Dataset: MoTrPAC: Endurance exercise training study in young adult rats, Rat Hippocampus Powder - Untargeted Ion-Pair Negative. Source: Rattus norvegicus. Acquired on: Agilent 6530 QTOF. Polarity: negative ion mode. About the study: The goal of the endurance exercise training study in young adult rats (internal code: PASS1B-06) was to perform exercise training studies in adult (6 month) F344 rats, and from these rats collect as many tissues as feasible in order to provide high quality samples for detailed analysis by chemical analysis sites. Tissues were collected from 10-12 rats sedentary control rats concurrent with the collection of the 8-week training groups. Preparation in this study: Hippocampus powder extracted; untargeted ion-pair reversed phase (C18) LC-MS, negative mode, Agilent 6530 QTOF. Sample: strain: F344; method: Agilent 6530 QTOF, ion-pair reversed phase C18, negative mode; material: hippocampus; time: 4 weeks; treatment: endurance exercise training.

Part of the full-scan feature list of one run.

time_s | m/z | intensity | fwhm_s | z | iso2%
147 | 588.064 | 1.3e3 | 14 | - | -
147 | 569.097 | 1.2e3 | 7 | - | -
147 | 683.119 | 1.2e3 | 13 | - | -
147 | 114.935 | 1.1e3 | 14 | - | -
147 | 436.098 | 1.1e3 | 9 | - | -
147 | 807.178 | 9.9e2 | 10 | - | -
148 | 554.128 | 2.9e3 | 15 | - | -
148 | 401.051 | 2.6e3 | 14 | - | -
148 | 407.068 | 2.2e3 | 10 | - | -
148 | 441.007 | 2.2e3 | 17 | 1 | 67
148 | 325.065 | 2.1e3 | 16 | - | -
148 | 543.050 | 2.1e3 | 10 | - | -
148 | 494.108 | 1.9e3 | 14 | - | -
148 | 117.929 | 1.9e3 | 14 | - | -
148 | 347.047 | 1.4e3 | 13 | - | -
148 | 429.052 | 1.4e3 | 9 | - | -
149 | 423.034 | 3.1e3 | 9 | - | -
149 | 610.057 | 1.7e3 | 9 | - | -
149 | 585.101 | 1.3e3 | 9 | - | -
149 | 658.114 | 1.3e3 | 13 | - | -
149 | 618.061 | 1.2e3 | 13 | - | -
149 | 483.053 | 1.1e3 | 13 | - | -
149 | 710.040 | 1.0e3 | 13 | - | -
149 | 692.061 | 1.0e3 | 5 | - | -
150 | 628.042 | 1.7e3 | 23 | - | -
150 | 523.009 | 1.6e3 | 9 | - | -
150 | 500.126 | 1.2e3 | 15 | - | -
150 | 1079.940 | 9.5e2 | 13 | - | -
151 | 1051.946 | 1.5e3 | 37 | - | -
152 | 217.003 | 2.7e3 | 20 | - | -
152 | 505.036 | 2.5e3 | 10 | - | -
153 | 572.940 | 1.2e3 | 7 | - | -
154 | 581.015 | 1.2e3 | 5 | - | -
154 | 587.039 | 1.1e3 | 11 | - | -
154 | 738.939 | 1.0e3 | 9 | - | -
155 | 474.967 | 1.5e3 | 25 | - | -
155 | 545.009 | 1.4e3 | 7 | - | -
155 | 714.950 | 1.2e3 | 8 | - | -
155 | 614.975 | 1.0e3 | 10 | - | -
156 | 638.972 | 2.9e3 | 12 | - | -
